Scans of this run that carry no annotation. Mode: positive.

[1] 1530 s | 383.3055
123.1060 / 3; 138.1681 / 8; 139.1684 / 3; 155.1466 / 5; 183.1742 / 2; 185.1286 / 6; 197.1263 / 6; 225.2437 / 4; 243.1924 / 2; 253.2569 / 3; 257.2123 / 9; 261.2777 / 7; 263.1566 / 3; 271.2077 / 4; 285.2975 / 2; 299.3328 / 3; 309.2990 / 10; 321.3859 / 4; 323.3654 / 15; 327.2671 / 100; 328.2059 / 3; 364.4276 / 13; 365.4163 / 54; 366.3880 / 11

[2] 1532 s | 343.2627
149.0595 / 4; 188.0830 / 6; 189.0909 / 26; 216.1147 / 2; 217.1221 / 100; 231.1013 / 8; 241.1588 / 3; 269.1534 / 16; 282.3156 / 8; 287.1641 / 37; 297.2206 / 2; 312.3260 / 5; 313.3292 / 3; 325.2163 / 7; 343.2617 / 62

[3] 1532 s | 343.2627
189.1633 / 13; 217.2231 / 100; 217.9337 / 20; 231.2579 / 4; 259.2210 / 3; 287.2941 / 98; 288.2668 / 3

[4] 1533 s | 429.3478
219.1459 / 5; 319.0546 / 3; 327.2756 / 100; 341.1208 / 19; 369.3721 / 6; 373.3846 / 22; 387.3546 / 6; 397.4848 / 2; 411.4413 / 20; 412.4681 / 34

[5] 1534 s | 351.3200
95.1190 / 7; 99.0938 / 4; 109.1258 / 16; 123.1656 / 17; 126.9395 / 3; 135.1242 / 3; 137.1439 / 10; 149.1903 / 5; 155.1711 / 3; 163.2016 / 4; 165.1450 / 12; 167.1907 / 3; 193.1947 / 6; 197.2420 / 3; 207.2619 / 11; 223.2826 / 4; 229.2305 / 5; 231.2908 / 4; 233.2785 / 3; 237.2277 / 3; 239.2436 / 60; 240.1163 / 3; 249.3055 / 4; 265.3191 / 3; 273.3221 / 3; 281.3342 / 5; 291.3409 / 8; 293.3392 / 100; 294.0499 / 8; 295.3437 / 7; 309.3791 / 13; 315.3510 / 21; 319.2373 / 3

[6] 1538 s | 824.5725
171.1700 / 21; 199.1608 / 3; 227.2571 / 100; 228.0333 / 4; 431.3984 / 4; 487.4837 / 5; 531.5739 / 3; 807.0786 / 6; 807.7913 / 39

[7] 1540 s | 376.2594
131.1340 / 5; 137.1223 / 4; 141.1838 / 3; 145.0978 / 9; 149.0978 / 8; 154.1443 / 4; 165.1241 / 7; 192.2470 / 4; 232.0563 / 4; 293.2901 / 29; 294.3180 / 3; 304.3647 / 14; 316.3763 / 4; 320.2936 / 16; 330.3528 / 5; 331.3781 / 15; 334.4115 / 6; 341.4013 / 3; 358.4401 / 100; 359.3900 / 16

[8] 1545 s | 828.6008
171.9327 / 9; 215.2575 / 12; 303.3531 / 26; 359.4048 / 35; 391.3454 / 2; 534.9160 / 3; 546.8612 / 3; 547.6069 / 3; 585.7233 / 6; 620.5687 / 3; 629.7330 / 3; 641.8259 / 4; 643.8157 / 13; 669.6721 / 4; 687.8184 / 5; 698.8412 / 3; 708.4825 / 2; 715.8628 / 5; 716.7999 / 33; 717.9097 / 3; 741.7440 / 12; 743.0828 / 4; 743.7981 / 3; 754.6665 / 2; 767.8837 / 2; 768.8053 / 4; 769.6912 / 3; 770.7325 / 5; 784.9286 / 4; 792.7836 / 3; 796.6212 / 3; 798.5587 / 3; 800.8682 / 2; 810.7570 / 26; 811.8850 / 100; 812.9387 / 4

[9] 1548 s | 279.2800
149.0962 / 18; 205.1037 / 100

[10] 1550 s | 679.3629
184.0731 / 100; 185.0768 / 5; 558.4838 / 4; 567.3972 / 4; 574.4783 / 3; 604.4760 / 2; 632.5171 / 2; 647.4958 / 11

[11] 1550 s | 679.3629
184.1097 / 100; 185.0704 / 11; 309.3348 / 7; 423.4187 / 6; 445.8140 / 6; 462.4875 / 6; 463.4607 / 6; 501.6053 / 5; 502.6558 / 6; 503.6152 / 4; 505.5802 / 7; 550.8335 / 6; 558.6591 / 10; 559.6925 / 6; 561.5273 / 5; 566.7001 / 12; 567.6722 / 99; 574.7335 / 21; 576.6527 / 5; 586.7003 / 6; 587.7940 / 7; 603.8208 / 5; 604.6842 / 11; 605.7150 / 8; 616.7875 / 13; 619.7183 / 8; 621.6178 / 28; 622.6567 / 8; 623.6339 / 22; 632.8153 / 18; 633.8071 / 6; 643.6806 / 5; 647.6842 / 54; 660.8917 / 8; 661.7559 / 52; 662.7430 / 17

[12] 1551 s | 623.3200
565.5103 / 13; 566.5101 / 100; 567.4728 / 44

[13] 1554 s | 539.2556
131.0931 / 4; 159.1317 / 48; 175.0996 / 15; 231.1074 / 26; 253.1714 / 16; 283.3503 / 10; 284.3524 / 4; 287.1814 / 2; 417.2552 / 3; 445.4109 / 3; 483.3315 / 100; 484.2550 / 2; 503.5423 / 2; 520.7159 / 7; 521.5800 / 68; 522.5242 / 33

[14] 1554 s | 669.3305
181.0259 / 10; 245.0936 / 3; 283.1093 / 3; 301.1563 / 8; 313.1199 / 8; 369.1823 / 68; 501.1434 / 4; 557.2065 / 34; 613.2690 / 100; 669.3316 / 43

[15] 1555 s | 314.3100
95.0856 / 6; 97.1012 / 3; 109.1011 / 4; 123.1168 / 2; 128.1071 / 2; 239.2368 / 2; 247.2417 / 2; 257.2475 / 5; 258.2505 / 3; 286.3110 / 3; 296.2946 / 100

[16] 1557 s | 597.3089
195.2283 / 5; 285.2729 / 6; 341.3678 / 6; 342.1398 / 6; 353.3649 / 5; 455.5167 / 6; 482.4410 / 6; 485.5810 / 7; 511.7679 / 8; 512.6011 / 6; 515.7418 / 5; 516.7070 / 7; 520.5132 / 5; 521.7130 / 10; 523.6205 / 11; 524.4781 / 5; 533.6773 / 15; 534.7292 / 16; 536.7681 / 8; 537.6928 / 19; 538.6722 / 10; 539.5750 / 26; 540.5550 / 47; 541.4330 / 79; 542.1931 / 6; 550.7344 / 7; 551.6867 / 11; 552.6600 / 11; 553.7618 / 6; 554.6518 / 8; 563.7142 / 6; 565.6235 / 11; 578.6754 / 57; 579.6686 / 100; 580.6205 / 25; 588.8344 / 5

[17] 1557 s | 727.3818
146.9808 / 2; 159.1383 / 2; 184.0721 / 4; 216.1236 / 3; 301.1532 / 3; 369.1823 / 28; 401.9200 / 2; 543.4008 / 6; 543.4932 / 3; 544.3993 / 4; 544.4996 / 3; 557.2016 / 11; 606.5621 / 2; 613.2679 / 88; 669.3309 / 100

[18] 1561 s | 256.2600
97.0772 / 4; 111.0738 / 4; 156.1597 / 5; 159.1845 / 3; 168.0442 / 3; 182.1175 / 3; 184.1069 / 3; 185.1269 / 4; 193.1675 / 5; 196.2434 / 88; 212.2682 / 8; 214.2312 / 16; 219.1785 / 11; 228.2903 / 4; 238.2669 / 100; 239.2473 / 56; 240.2657 / 3

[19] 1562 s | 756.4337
95.0860 / 3; 100.1119 / 5; 107.0850 / 2; 109.1007 / 2; 123.1166 / 3; 124.9992 / 4; 140.1432 / 9; 146.9817 / 13; 181.0246 / 5; 184.0732 / 100; 206.9744 / 2; 301.1570 / 2; 313.1230 / 3; 369.1816 / 24; 408.2948 / 3; 490.3401 / 3; 551.4977 / 3; 557.2084 / 9; 613.2678 / 24; 669.3301 / 9; 728.1162 / 2

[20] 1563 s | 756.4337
184.1783 / 4; 643.8767 / 6; 644.7444 / 8; 669.5084 / 100; 670.1295 / 4; 670.7798 / 2; 683.4701 / 3; 693.7314 / 3; 695.7108 / 5; 696.7917 / 11; 697.7097 / 14; 698.7559 / 2; 711.7695 / 2; 712.7302 / 2; 737.7634 / 9; 738.7301 / 17; 739.7571 / 7

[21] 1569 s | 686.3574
429.2613 / 4; 430.3171 / 2; 431.2738 / 8; 489.5488 / 6; 532.5820 / 3; 573.6990 / 6; 574.6084 / 100; 575.4794 / 3; 626.7386 / 58; 627.6842 / 5; 628.6188 / 4; 629.4839 / 3; 651.7672 / 9; 667.8603 / 4; 668.7277 / 16; 669.8005 / 9

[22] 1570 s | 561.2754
364.3694 / 4; 365.4296 / 7; 367.3419 / 4; 420.4719 / 7; 441.4764 / 5; 449.5030 / 92; 450.2846 / 4; 473.5746 / 5; 476.4176 / 4; 479.5850 / 4; 485.5382 / 4; 486.6831 / 4; 487.6894 / 7; 488.6525 / 6; 497.5660 / 5; 498.6074 / 5; 499.6939 / 6; 500.5616 / 6; 502.5677 / 14; 503.5398 / 27; 504.8969 / 33; 505.6537 / 28; 515.5275 / 13; 516.6877 / 10; 517.6572 / 8; 519.6279 / 4; 524.7042 / 5; 525.6784 / 12; 528.7614 / 5; 529.5634 / 6; 542.6362 / 49; 543.6013 / 100; 544.5783 / 20; 550.0443 / 20; 551.9185 / 4; 553.0244 / 5

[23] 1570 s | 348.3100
95.0858 / 69; 96.0812 / 50; 97.1034 / 39; 109.1013 / 100; 121.1019 / 45; 123.1167 / 76; 128.0529 / 39; 136.0617 / 93; 201.9227 / 51; 229.8801 / 45; 254.7755 / 45; 274.7714 / 43; 308.8309 / 47; 330.2831 / 81; 330.3152 / 75

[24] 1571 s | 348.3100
137.9851 / 22; 154.1948 / 72; 163.1962 / 68; 179.1213 / 23; 204.1188 / 36; 206.2029 / 27; 207.1887 / 36; 209.2664 / 32; 233.2255 / 21; 263.2947 / 59; 266.2285 / 23; 268.2050 / 26; 288.3616 / 20; 289.2845 / 30; 290.3523 / 57; 292.2775 / 100; 302.2415 / 35; 306.0728 / 33; 307.2536 / 63; 316.3668 / 43; 319.3584 / 22; 320.3533 / 29

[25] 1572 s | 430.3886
117.0698 / 3; 175.0281 / 2; 311.2942 / 44; 312.2973 / 100; 430.3875 / 7

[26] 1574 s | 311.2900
85.0876 / 17; 109.1375 / 38; 137.1787 / 22; 143.1170 / 9; 149.1128 / 31; 179.2073 / 33; 181.2157 / 12; 207.2164 / 19; 255.2351 / 100; 282.3210 / 8

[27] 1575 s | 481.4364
123.1527 / 2; 225.2029 / 3; 239.2643 / 2; 265.3327 / 2; 267.2967 / 3; 281.2601 / 3; 293.3637 / 2; 295.3288 / 3; 340.4129 / 4; 341.2686 / 2; 355.3134 / 2; 359.4376 / 2; 367.4519 / 2; 377.3995 / 2; 379.4411 / 5; 383.3256 / 2; 395.4886 / 3; 405.4368 / 4; 406.4977 / 2; 407.4391 / 10; 408.4742 / 3; 418.4829 / 2; 421.4640 / 12; 423.4869 / 9; 425.4212 / 16; 435.5035 / 8; 436.4900 / 4; 437.5233 / 4; 444.6686 / 3; 445.5262 / 13; 446.4734 / 4; 448.7808 / 6; 462.5490 / 30; 463.5179 / 100; 464.4896 / 15; 465.5689 / 4

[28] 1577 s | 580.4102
301.3503 / 7; 376.4343 / 2; 496.5476 / 100; 497.3723 / 4; 524.5271 / 21; 562.5786 / 13

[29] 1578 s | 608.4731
310.0401 / 3; 495.5835 / 6; 496.6007 / 11; 561.7435 / 5; 590.9114 / 15; 591.6629 / 100; 592.3223 / 6

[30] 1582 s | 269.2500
109.1047 / 2; 149.1735 / 2; 157.1769 / 2; 185.2162 / 5; 195.1260 / 2; 199.1877 / 4; 251.3101 / 100; 252.1548 / 10

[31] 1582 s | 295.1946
99.1350 / 29; 111.1463 / 73; 113.1051 / 13; 123.1388 / 86; 127.0654 / 37; 137.1512 / 86; 138.1174 / 22; 151.1881 / 100; 163.2113 / 17; 165.2028 / 34; 169.1778 / 11; 181.2265 / 38; 197.2256 / 47; 217.2303 / 79; 219.1566 / 18; 223.2392 / 11; 279.1624 / 13

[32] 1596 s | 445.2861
221.1725 / 3; 237.2119 / 2; 389.3458 / 100; 390.1893 / 3; 426.4957 / 2; 427.4621 / 12; 429.1123 / 14

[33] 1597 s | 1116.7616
271.3159 / 5; 287.3283 / 2; 289.3275 / 3; 393.3948 / 4; 459.5310 / 5; 529.6671 / 2; 557.5653 / 4; 573.7204 / 9; 617.5438 / 3; 635.7886 / 6; 689.7604 / 2; 723.9982 / 5; 725.6490 / 3; 733.8666 / 2; 749.8151 / 3; 781.9613 / 3; 782.9857 / 5; 813.7977 / 3; 837.7472 / 3; 862.2568 / 3; 873.8674 / 4; 884.6801 / 2; 904.0392 / 5; 946.0066 / 2; 1003.2454 / 3; 1010.7777 / 2; 1029.6018 / 4; 1031.9010 / 4; 1056.6154 / 5; 1059.7520 / 2; 1068.0387 / 7; 1082.3922 / 3; 1084.7610 / 3; 1098.3357 / 4; 1099.1216 / 15; 1100.1168 / 100

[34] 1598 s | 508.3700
104.1414 / 3; 181.0915 / 5; 184.2037 / 3; 240.1598 / 8; 268.2954 / 2; 283.3202 / 2; 307.2986 / 4; 367.4368 / 14; 395.4340 / 13; 396.4010 / 6; 420.4962 / 3; 421.4739 / 4; 423.4272 / 3; 432.6797 / 2; 435.5176 / 2; 445.4089 / 20; 449.5456 / 4; 452.4963 / 7; 461.6710 / 2; 463.4613 / 15; 464.3996 / 4; 473.5253 / 4; 474.7368 / 2; 476.5543 / 6; 489.5872 / 17; 490.5386 / 100; 491.5469 / 20

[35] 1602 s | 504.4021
138.0768 / 10; 235.2633 / 2; 251.1460 / 5; 296.2614 / 2; 347.3826 / 3; 361.3060 / 8; 363.3763 / 3; 364.3927 / 14; 377.2768 / 31; 378.2783 / 23; 390.4097 / 2; 391.4620 / 13; 392.3929 / 77; 393.2273 / 3; 441.5307 / 5; 443.3882 / 7; 445.4276 / 4; 446.5223 / 5; 448.4791 / 3; 459.4545 / 21; 461.4462 / 7; 469.4547 / 3; 476.5356 / 100; 477.4228 / 4; 485.5582 / 14; 486.5569 / 31; 487.4740 / 35

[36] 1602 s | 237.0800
124.1638 / 2; 154.1645 / 4; 195.1210 / 100

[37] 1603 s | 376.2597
136.0943 / 3; 149.1421 / 8; 193.1923 / 5; 206.2531 / 3; 207.2150 / 4; 208.1962 / 4; 209.0934 / 3; 218.2274 / 3; 236.2396 / 5; 247.2440 / 3; 253.2280 / 3; 259.3243 / 4; 275.3099 / 5; 292.3165 / 4; 293.2842 / 24; 302.2213 / 16; 313.3679 / 4; 316.3437 / 5; 319.3602 / 8; 320.3933 / 10; 330.3753 / 4; 341.3622 / 3; 347.9201 / 3; 357.3936 / 33; 358.4206 / 100; 359.2798 / 15; 360.4194 / 8; 361.3398 / 3

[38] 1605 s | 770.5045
184.0732 / 5; 275.1754 / 4; 293.1857 / 13; 364.2019 / 3; 365.1850 / 4; 376.2592 / 100; 382.2117 / 14; 383.1959 / 9; 399.2380 / 3; 409.2231 / 2; 448.2587 / 3; 465.2850 / 18; 466.2695 / 90; 467.2544 / 2; 483.2958 / 31; 484.2789 / 4; 493.2814 / 2; 549.3430 / 22; 567.3536 / 38; 585.3629 / 3; 668.4382 / 12; 686.4479 / 10; 752.4944 / 2; 770.5056 / 47

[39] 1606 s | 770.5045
275.3182 / 2; 293.3107 / 4; 376.3792 / 69; 383.3876 / 3; 465.4640 / 11; 466.4227 / 100; 467.3712 / 3; 483.3979 / 3; 549.5110 / 20; 567.5290 / 87; 568.2946 / 3; 629.7871 / 3; 658.7520 / 2; 668.6034 / 80; 669.6212 / 2; 752.7565 / 8

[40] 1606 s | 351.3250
95.0856 / 40; 97.1012 / 21; 99.0803 / 6; 107.0856 / 10; 109.1012 / 96; 111.1170 / 20; 113.0597 / 5; 113.0961 / 5; 121.1012 / 16; 123.0807 / 5; 123.1168 / 72; 125.0960 / 13; 125.1324 / 7; 127.1117 / 10; 135.0804 / 6; 135.1168 / 10; 137.0960 / 9; 137.1324 / 36; 139.1118 / 8; 149.1325 / 14; 151.1481 / 34; 163.1478 / 7; 165.1277 / 10; 165.1635 / 16; 177.1637 / 6; 179.1796 / 8; 189.1632 / 5; 191.1792 / 10; 205.1953 / 7; 229.1592 / 5; 275.2737 / 4; 293.2839 / 100; 309.3151 / 83; 315.3023 / 5; 319.3106 / 7; 333.3147 / 18

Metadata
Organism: Homo sapiens
Acquired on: LTQ Orbitrap Velos
Sample: method: lipidomics LC-MS/MS positive mode, HSS T3 column, LTQ Orbitrap Velos; treatment: mock infection; material: primary human airway epithelial cells; time: 48 h
Data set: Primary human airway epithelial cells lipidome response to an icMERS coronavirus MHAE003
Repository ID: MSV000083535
